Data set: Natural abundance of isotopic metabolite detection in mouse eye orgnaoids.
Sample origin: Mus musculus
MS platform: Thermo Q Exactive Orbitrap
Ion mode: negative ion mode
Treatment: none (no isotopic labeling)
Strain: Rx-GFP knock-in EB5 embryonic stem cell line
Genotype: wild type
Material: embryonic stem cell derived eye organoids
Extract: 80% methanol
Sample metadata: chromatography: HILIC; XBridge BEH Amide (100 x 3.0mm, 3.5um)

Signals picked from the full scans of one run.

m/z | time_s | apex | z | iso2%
252.052 | 171 | 5.5e4 | - | -
208.935 | 171 | 5.0e4 | - | -
250.145 | 173 | 3.3e5 | 1 | -
293.143 | 173 | 1.2e5 | - | -
283.110 | 173 | 1.1e5 | - | -
91.051 | 175 | 7.1e5 | - | -
403.177 | 175 | 1.9e5 | 1 | -
419.151 | 175 | 1.5e5 | 1 | -
80.965 | 175 | 1.5e5 | - | -
80.963 | 175 | 8.3e4 | - | -
643.358 | 175 | 6.5e4 | - | -
626.348 | 175 | 5.4e4 | - | -
116.076 | 175 | 5.3e4 | - | -
695.316 | 176 | 7.6e5 | 1 | 10
74.025 | 176 | 3.9e5 | - | -
130.091 | 176 | 8.8e4 | - | -
681.079 | 176 | 7.6e4 | - | -
628.327 | 176 | 5.0e4 | - | -
596.335 | 178 | 5.6e5 | 1 | -
117.997 | 178 | 3.5e5 | - | -
204.946 | 178 | 1.9e5 | - | -
497.076 | 178 | 1.8e5 | 1 | -
183.005 | 178 | 1.6e5 | - | -
206.943 | 178 | 1.3e5 | - | -
617.083 | 178 | 1.2e5 | 1 | -
612.332 | 178 | 1.1e5 | 1 | -
320.133 | 178 | 9.4e4 | - | -
273.134 | 178 | 8.9e4 | - | -
771.524 | 178 | 8.5e4 | 1 | -
691.103 | 178 | 8.1e4 | - | -
166.040 | 178 | 7.1e4 | - | -
635.093 | 178 | 7.0e4 | - | -
167.038 | 178 | 5.3e4 | - | -
257.176 | 178 | 5.2e4 | - | -
165.041 | 180 | 6.5e5 | - | -
287.105 | 180 | 5.0e5 | - | -
291.124 | 180 | 2.9e5 | - | -
423.058 | 180 | 2.5e5 | - | -
580.340 | 180 | 1.6e5 | 1 | -
289.102 | 180 | 1.5e5 | - | -
303.163 | 180 | 1.4e5 | - | -
226.018 | 180 | 1.3e5 | - | -
243.116 | 180 | 1.3e5 | - | -
773.540 | 180 | 1.2e5 | 1 | -
314.078 | 180 | 1.2e5 | - | -
308.190 | 180 | 1.1e5 | - | -
561.073 | 180 | 1.1e5 | - | -
213.015 | 180 | 9.0e4 | - | -
239.096 | 180 | 7.6e4 | - | -
373.045 | 180 | 6.5e4 | - | -
236.096 | 180 | 6.3e4 | - | -
313.078 | 181 | 7.4e5 | - | -
89.113 | 181 | 2.4e5 | - | -
91.023 | 181 | 1.4e5 | - | -
205.160 | 181 | 1.3e5 | - | -
543.295 | 181 | 1.3e5 | - | -
257.139 | 181 | 1.2e5 | - | -
315.075 | 181 | 8.5e4 | - | -
126.067 | 181 | 6.8e4 | - | -
242.176 | 183 | 2.0e5 | - | -
325.311 | 183 | 1.5e5 | - | -
172.142 | 183 | 9.6e4 | - | -
329.249 | 185 | 1.0e6 | 1 | -
316.936 | 185 | 7.0e5 | 1 | 30
167.144 | 185 | 6.7e5 | - | -
170.985 | 185 | 6.3e5 | - | -
314.939 | 185 | 6.2e5 | 1 | -
309.280 | 185 | 4.8e5 | - | -
154.064 | 185 | 4.7e5 | - | -
306.907 | 185 | 3.2e5 | - | -
361.187 | 185 | 3.2e5 | - | -
327.233 | 185 | 2.7e5 | - | -
297.280 | 185 | 2.6e5 | - | -
301.166 | 185 | 2.6e5 | - | -
304.910 | 185 | 2.5e5 | - | -
428.932 | 185 | 2.4e5 | - | -
658.518 | 185 | 2.2e5 | - | -
335.153 | 185 | 2.1e5 | - | -
172.982 | 185 | 1.9e5 | - | -
270.949 | 185 | 1.8e5 | - | -
272.946 | 185 | 1.7e5 | - | -
308.904 | 185 | 1.7e5 | - | -
331.264 | 185 | 1.4e5 | - | -
359.063 | 185 | 1.2e5 | - | -
410.221 | 185 | 1.2e5 | - | -
139.051 | 185 | 1.2e5 | - | -
365.343 | 185 | 1.2e5 | - | -
416.022 | 185 | 1.1e5 | - | -
337.311 | 185 | 9.8e4 | - | -
281.164 | 185 | 8.9e4 | - | -
107.046 | 185 | 7.5e4 | - | -
148.044 | 185 | 7.3e4 | - | -
166.082 | 186 | 9.8e5 | - | -
305.249 | 186 | 9.5e5 | 1 | -
301.217 | 186 | 8.6e5 | 1 | -
195.139 | 186 | 7.5e5 | 1 | -
223.028 | 186 | 7.3e5 | - | -
365.267 | 186 | 6.7e5 | 1 | -
332.905 | 186 | 6.7e5 | 1 | -
148.061 | 186 | 5.4e5 | - | -
